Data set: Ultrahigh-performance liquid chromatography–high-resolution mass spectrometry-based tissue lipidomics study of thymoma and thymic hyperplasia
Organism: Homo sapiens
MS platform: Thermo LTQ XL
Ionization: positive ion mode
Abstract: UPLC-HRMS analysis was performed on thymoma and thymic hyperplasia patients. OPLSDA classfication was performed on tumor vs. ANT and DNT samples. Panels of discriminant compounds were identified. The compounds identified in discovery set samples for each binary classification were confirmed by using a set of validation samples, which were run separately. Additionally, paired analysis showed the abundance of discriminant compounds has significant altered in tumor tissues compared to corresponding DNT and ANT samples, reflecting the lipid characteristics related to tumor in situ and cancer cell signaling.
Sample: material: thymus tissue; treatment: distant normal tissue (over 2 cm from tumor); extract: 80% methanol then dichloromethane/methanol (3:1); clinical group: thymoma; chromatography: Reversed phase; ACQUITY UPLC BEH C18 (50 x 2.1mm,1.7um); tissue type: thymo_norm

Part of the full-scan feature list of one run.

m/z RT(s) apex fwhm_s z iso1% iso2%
223.148 128 7.0e3 59 - - -
504.405 129 6.0e3 10 1 25 -
904.689 130 1.2e4 9 1 51 14
174.160 131 8.7e4 71 - - -
115.122 131 6.2e4 18 - - -
139.122 131 2.4e4 48 - - -
460.267 131 1.6e4 46 - - -
478.176 131 6.9e3 8 - - -
117.138 132 3.9e4 30 1 4 -
195.122 132 1.6e4 76 - - -
110.059 132 1.5e4 91 - - -
414.356 132 6.2e3 9 - - -
610.553 132 5.9e3 9 - - -
112.075 132 5.4e3 55 - - -
100.111 135 2.2e4 88 - - -
212.149 135 8.1e3 57 - - -
240.180 135 7.4e3 13 - - -
860.663 136 1.6e4 9 1 36 14
109.075 136 7.1e3 49 - - -
123.091 136 6.4e3 46 - - -
636.569 137 3.0e4 8 1 41 8
130.086 137 1.7e4 87 - - -
141.138 137 8.0e3 49 - - -
118.086 138 8.7e4 19 - - -
113.107 138 7.1e4 16 - - -
566.174 139 5.8e4 8 1 19 13
528.497 139 5.7e4 8 1 19 -
491.455 139 1.5e4 10 1 28 -
596.570 139 1.0e4 10 1 34 -
521.116 139 6.4e3 8 1 37 23
816.637 140 1.3e4 9 1 47 13
567.173 140 1.3e4 10 - - -
118.086 143 8.9e4 10 1 3 -
115.122 143 6.1e4 6 - - -
534.368 143 1.2e4 8 1 32 -
384.934 143 8.9e3 43 - - -
504.358 144 1.8e4 9 1 26 -
470.455 144 1.8e4 10 1 26 -
137.045 144 1.2e4 55 - - -
111.091 145 5.6e4 70 - - -
125.107 145 2.5e4 52 - - -
103.122 145 1.6e4 47 - - -
772.611 145 1.6e4 9 1 34 9
660.423 145 1.5e4 10 1 45 8
632.392 145 9.4e3 10 1 49 -
634.537 145 8.9e3 8 1 43 -
550.142 146 8.2e3 8 1 34 18
454.496 146 6.9e3 8 1 27 -
702.212 147 6.0e4 8 1 46 23
730.242 147 2.8e4 9 1 49 25
143.154 147 1.4e4 45 - - -
134.986 148 7.7e3 56 - - -
123.055 150 3.9e4 77 - - -
194.060 150 5.9e3 48 - - -
728.585 151 1.1e4 9 1 42 -
115.122 152 5.7e4 12 - - -
265.007 152 1.2e4 46 - - -
113.070 152 5.5e3 44 - - -
141.113 153 1.5e4 47 - - -
151.096 153 9.3e3 52 - - -
311.013 154 8.0e4 89 1 5 -
113.107 154 7.6e4 25 - - -
410.373 154 3.1e4 7 1 16 -
455.430 154 2.6e4 9 1 15 -
221.060 155 8.2e3 43 - - -
132.101 158 7.5e4 6 - - -
684.559 158 1.3e4 8 1 33 -
116.143 159 3.2e4 48 1 4 -
429.404 159 3.2e4 28 1 14 -
104.070 159 2.5e4 95 - - -
420.358 159 1.1e4 10 1 25 -
324.216 160 2.8e4 42 - - -
138.054 160 7.8e3 48 - - -
116.106 161 1.6e4 49 - - -
150.112 161 7.1e3 40 - - -
294.981 161 5.7e3 43 - - -
194.117 161 5.4e3 47 - - -
240.268 163 1.5e4 9 - - -
445.366 163 1.4e4 11 - - -
516.423 163 1.1e4 12 - - -
283.299 163 6.4e3 10 1 27 -
196.154 163 6.3e3 39 - - -
157.133 163 5.7e3 46 - - -
174.160 165 7.9e4 15 - - -
640.533 165 1.1e4 9 1 37 -
241.252 165 5.9e3 11 - - -
125.070 165 5.7e3 53 - - -
250.956 166 6.1e4 48 1 2 -
144.101 166 1.3e4 50 - - -
145.169 167 6.4e4 22 - - -
115.122 167 5.9e4 19 1 5 -
479.492 167 2.4e4 8 1 19 -
267.982 167 1.7e4 47 - - -
184.180 167 1.2e4 43 - - -
113.107 168 7.3e4 5 - - -
410.361 168 2.0e4 5 1 12 -
195.122 168 1.4e4 8 - - -
774.561 168 1.3e4 11 1 47 13
596.507 169 8.2e3 9 - - -
179.106 170 9.8e3 8 - - -
350.340 170 5.4e3 9 - - -
772.544 174 5.4e3 13 - - -
675.646 175 7.1e4 9 1 48 -
675.704 175 7.0e4 6 - - -
338.351 175 4.7e4 12 1 24 11
484.488 175 3.5e4 19 1 26 -
675.746 175 1.9e4 13 1 46 -
338.325 175 1.4e4 6 - - -
338.318 175 1.2e4 8 - - -
338.365 175 1.1e4 8 - - -
339.333 175 1.1e4 7 - - -
677.706 175 8.5e3 11 - - -
484.514 175 8.2e3 9 - - -
338.313 175 7.5e3 12 - - -
121.122 176 5.4e4 10 - - -
484.459 176 3.1e4 5 - - -
675.737 176 2.3e4 8 1 38 -
675.612 176 2.2e4 9 1 42 -
675.598 176 1.4e4 10 1 61 -
422.292 176 1.0e4 17 - - -
485.455 176 1.0e4 6 - - -
484.430 176 9.4e3 18 - - -
1031.977 176 5.6e3 6 - - -
649.659 177 3.1e4 11 1 42 8
169.171 177 8.7e3 10 - - -
759.625 177 7.9e3 10 1 74 -
675.453 177 7.3e3 8 3 142 -
820.748 177 7.3e3 7 - - -
303.294 177 6.5e3 10 - - -
829.787 177 6.2e3 6 - - -
675.424 177 6.1e3 7 2 45 -
675.434 177 6.1e3 8 - - -
863.813 177 5.8e3 8 - - -
522.296 177 5.8e3 14 - - -
484.412 177 5.6e3 9 - - -
830.788 177 5.5e3 8 - - -
745.631 177 5.4e3 5 - - -
169.046 177 5.4e3 8 - - -
1029.907 178 7.1e4 7 1 68 19
791.641 178 4.5e4 8 1 48 12
763.647 178 3.9e4 8 1 45 13
105.042 178 3.3e4 7 - - -
925.620 178 2.6e4 8 1 61 15
168.921 178 1.8e4 10 - - -
283.741 178 1.6e4 13 - - -
805.693 178 1.6e4 7 1 48 -
588.288 178 1.5e4 22 - - -
376.296 178 1.5e4 7 - - -
794.736 178 8.7e3 13 - - -
121.119 178 7.5e3 11 - - -
1001.913 178 7.3e3 7 1 81 -
717.641 178 6.9e3 5 - - -
1087.932 178 6.1e3 7 - - -
198.681 178 5.4e3 13 - - -
676.710 178 2.5e4 14 1 23 -
494.300 178 2.1e4 11 1 21 -
196.795 178 1.9e4 6 - - -
338.320 178 1.7e4 6 - - -
1032.480 178 1.3e4 7 1 47 -
198.684 178 1.2e4 7 - - -
678.698 178 1.2e4 7 - - -
1034.989 178 1.1e4 7 1 92 -
508.352 178 8.3e3 12 - - -
800.577 178 7.9e3 10 - - -
429.293 178 7.4e3 9 - - -
675.447 178 6.9e3 9 3 135 -
1032.983 178 6.8e3 8 2 89 -
1096.958 178 6.6e3 9 1 79 -
965.904 178 6.1e3 9 - - -
485.501 178 6.1e3 17 - - -
338.382 178 6.0e3 9 - - -
675.651 179 6.9e4 11 1 51 15
338.333 179 4.5e4 11 1 19 -
675.625 179 3.9e4 11 1 43 -
675.730 179 3.5e4 12 1 50 17
897.626 179 2.5e4 8 1 45 -
338.323 179 2.3e4 5 - - -
338.362 179 2.2e4 7 1 23 -
338.358 179 1.8e4 11 1 28 -
675.606 179 1.6e4 12 1 32 -
357.373 179 1.4e4 10 - - -
273.493 179 1.3e4 10 - - -
819.745 179 1.1e4 7 - - -
338.373 179 1.0e4 8 - - -
485.458 179 1.0e4 5 - - -
798.560 179 8.4e3 9 - - -
341.351 179 8.3e3 7 - - -
338.288 179 7.7e3 9 - - -
355.358 179 7.6e3 9 - - -
312.325 179 7.5e3 13 - - -
676.840 179 5.5e3 8 - - -
675.698 180 8.7e4 7 1 55 -
338.348 180 5.7e4 14 1 24 -
484.484 180 4.9e4 13 1 31 -
675.717 180 2.9e4 12 1 52 20
196.798 180 1.9e4 9 - - -
675.552 180 1.2e4 11 - - -
198.687 180 1.2e4 8 - - -
466.306 180 1.1e4 11 1 30 -
355.376 180 9.7e3 8 - - -
484.395 180 6.5e3 9 - - -
500.423 181 1.3e4 19 1 32 -
484.495 181 1.2e4 9 - - -
610.269 181 7.8e3 13 - - -
552.481 181 6.5e3 10 - - -
676.660 182 3.6e4 8 1 28 -
198.690 182 8.9e3 6 - - -
484.447 183 1.4e4 12 - - -
304.299 183 5.5e3 76 - - -
514.366 184 3.6e4 19 1 24 -
528.418 185 1.3e4 17 - - -
118.086 186 7.2e4 19 - - -
510.485 186 6.6e3 13 1 42 -
508.454 188 8.0e3 9 1 29 -
212.149 190 7.6e3 82 - - -
113.107 194 6.4e4 15 - - -
115.122 194 6.0e4 14 - - -
596.220 194 1.3e4 10 1 31 19
642.433 194 8.2e3 11 1 44 -
719.699 194 5.4e3 9 1 53 -
350.341 195 7.6e4 9 1 14 -
167.012 195 2.3e4 66 - - -
670.465 195 1.6e4 11 1 33 -
382.366 195 1.6e4 8 1 17 -
427.425 196 7.1e4 9 1 19 2
580.512 197 7.7e3 9 1 35 -
468.476 198 5.4e4 9 1 20 -
151.061 198 5.5e3 43 - - -
132.101 199 7.7e4 7 - - -
118.086 201 8.3e4 11 - - -
698.496 201 7.7e3 9 1 43 -
111.091 203 6.4e4 14 - - -
536.501 203 4.1e4 9 1 25 4
186.043 203 2.0e4 61 - - -
265.007 203 1.2e4 75 - - -
772.545 203 6.9e3 14 1 42 -
660.423 204 7.7e3 31 1 37 -
196.154 204 5.5e3 47 - - -
113.107 205 7.2e4 11 - - -
516.424 205 2.9e4 10 1 20 -
434.374 206 5.9e4 14 1 16 3
488.392 206 8.1e3 11 1 38 -
172.133 206 7.9e3 87 - - -
109.075 206 7.0e3 60 - - -
132.101 207 7.7e4 21 - - -
113.107 207 7.2e4 14 - - -
415.356 207 5.4e4 9 1 17 -
433.366 207 3.7e4 8 - - -
547.517 207 2.7e4 8 1 29 5
141.113 207 1.4e4 72 - - -
145.169 208 7.0e4 27 - - -
117.138 208 3.7e4 80 - - -
100.111 208 2.1e4 76 - - -
116.106 208 1.7e4 76 - - -
610.585 208 1.5e4 9 1 35 -
184.180 208 1.3e4 66 - - -
240.180 208 7.6e3 73 - - -
141.138 208 7.4e3 76 - - -
174.160 210 8.3e4 39 - - -
294.981 210 6.6e3 72 - - -
111.091 212 5.4e4 9 1 6 -
600.554 212 3.7e4 11 1 25 5
139.122 212 2.2e4 76 - - -
118.086 213 8.8e4 14 - - -
115.122 213 6.0e4 25 - - -
114.091 213 1.0e4 80 - - -
130.086 214 1.8e4 81 - - -
195.122 214 1.7e4 82 - - -
134.986 214 8.0e3 68 - - -
112.075 214 6.3e3 78 - - -
113.107 215 7.5e4 16 1 5 -
417.335 217 3.7e4 8 1 15 -
798.560 217 8.2e3 20 - - -
130.158 218 2.6e4 79 1 6 -
103.122 218 1.4e4 74 - - -
137.045 218 1.1e4 64 - - -
652.512 219 6.0e3 10 1 35 -
536.486 221 8.0e3 9 1 29 -
640.192 222 1.9e4 15 1 48 -
151.096 222 9.5e3 62 - - -
132.101 223 7.6e4 9 - - -
552.194 225 7.8e3 10 1 48 22
610.585 226 9.2e3 9 - - -
533.502 226 6.2e3 9 1 39 -
118.086 228 8.9e4 9 - - -
116.070 228 1.9e4 87 - - -
113.107 229 7.3e4 11 - - -
125.107 229 2.5e4 78 - - -
531.348 229 5.8e3 56 - - -
118.086 230 8.2e4 9 - - -
121.122 233 5.3e4 39 - - -
104.106 233 2.0e4 75 - - -
582.543 233 6.9e3 9 1 34 -
111.091 235 5.7e4 8 - - -
324.216 236 3.2e4 66 - - -
330.336 237 2.5e4 60 - - -
143.154 237 1.4e4 64 - - -
144.101 238 1.5e4 62 - - -
460.267 240 7.7e3 54 - - -
157.133 240 7.2e3 56 - - -
670.466 241 7.1e4 7 1 23 3
429.404 241 6.4e4 39 1 16 -
358.367 241 2.6e4 54 - - -
145.169 242 6.8e4 10 - - -
600.554 242 2.6e4 8 1 37 7
530.345 243 2.3e4 56 - - -
123.091 243 5.8e3 62 - - -
171.149 244 4.2e4 83 - - -
437.344 244 1.4e4 62 1 16 -
678.564 244 7.1e3 7 1 40 -
578.559 244 5.7e3 9 1 38 -
776.229 245 2.6e4 8 1 55 40
804.260 245 1.1e4 8 1 49 37
798.561 245 9.0e3 14 1 37 -
624.602 247 8.4e4 8 1 26 4
350.341 247 7.1e3 7 - - -
196.795 248 6.7e3 7 - - -
492.459 249 5.6e3 10 1 30 -
279.159 250 6.1e4 245 - - -
469.363 251 1.0e4 9 1 43 -
557.549 251 8.2e3 8 - - -
915.737 251 7.2e3 8 1 72 27
447.382 252 7.2e4 9 - - -
893.755 252 1.0e4 9 1 75 26
556.558 252 7.2e3 9 1 46 -
556.500 252 6.9e3 12 - - -
196.797 253 7.0e3 5 - - -
121.122 254 7.5e4 24 1 5 -
464.408 254 6.2e3 11 - - -
582.543 256 9.0e3 10 1 39 -
436.341 257 8.8e4 66 - - -
504.439 257 3.9e4 7 1 20 -
592.575 261 1.0e4 11 1 54 -
572.559 262 1.4e4 10 1 34 -
942.846 262 7.6e3 10 1 70 -
102.091 264 2.9e4 129 - - -
512.571 264 2.6e4 9 1 50 -
512.250 264 6.3e3 11 2 93 -
196.794 265 2.0e4 7 - - -
512.755 265 6.9e3 11 - - -
612.533 265 6.6e3 12 - - -
512.260 265 6.4e3 10 - - -
512.830 265 6.2e3 7 2 89 -
513.710 265 5.5e3 10 3 82 -
128.127 266 2.9e4 11 - - -
528.531 266 2.2e4 9 1 35 -
273.493 266 1.5e4 9 - - -
128.378 266 1.4e4 10 - - -
198.686 266 1.2e4 7 - - -
128.252 266 1.1e4 9 - - -
512.246 266 8.8e3 5 2 67 -
512.267 266 8.8e3 9 2 56 -
513.699 266 8.5e3 8 - - -
198.684 266 8.3e3 11 - - -
513.885 266 7.6e3 7 - - -
512.764 266 7.3e3 9 - - -
513.382 266 6.7e3 9 2 87 -
512.208 266 6.5e3 7 2 102 -
366.372 267 2.2e4 7 1 22 -
196.797 267 2.1e4 7 - - -
513.559 267 1.6e4 6 - - -
513.676 267 1.0e4 7 - - -
513.666 267 9.3e3 4 - - -
794.737 267 8.7e3 14 - - -
513.655 267 8.3e3 7 - - -
512.843 267 6.5e3 9 3 75 -
512.146 267 6.1e3 9 - - -
618.023 267 6.1e3 8 - - -
512.874 267 5.6e3 8 - - -
340.356 268 7.7e4 7 1 15 -
512.528 268 7.4e4 11 - - -
512.473 268 6.0e4 9 1 35 10
512.548 268 4.3e4 9 1 40 -
512.565 268 3.0e4 11 1 44 -
512.429 268 2.2e4 14 1 32 -
705.719 268 2.0e4 6 1 41 -
556.508 268 8.4e3 10 - - -
512.240 268 8.1e3 7 - - -
534.483 268 7.2e3 9 - - -
512.182 268 6.6e3 7 2 102 -
513.831 268 6.1e3 7 - - -
513.518 269 8.5e4 9 - - -
679.704 269 4.4e4 7 1 48 16
512.445 269 3.1e4 11 1 42 -
512.423 269 2.6e4 9 1 33 -
512.399 269 2.6e4 5 1 30 -
512.575 269 2.1e4 15 1 44 -
513.549 269 1.5e4 11 - - -
357.383 269 1.3e4 6 - - -
198.691 269 1.2e4 3 - - -
513.604 269 1.1e4 8 - - -
513.852 269 1.1e4 10 - - -
429.182 269 8.8e3 7 - - -
800.576 269 8.8e3 11 1 64 -
794.753 269 8.6e3 4 - - -
198.689 269 8.6e3 13 - - -
512.233 269 8.3e3 7 - - -
198.694 269 8.2e3 7 - - -
513.760 269 8.1e3 7 - - -
513.768 269 7.7e3 8 - - -
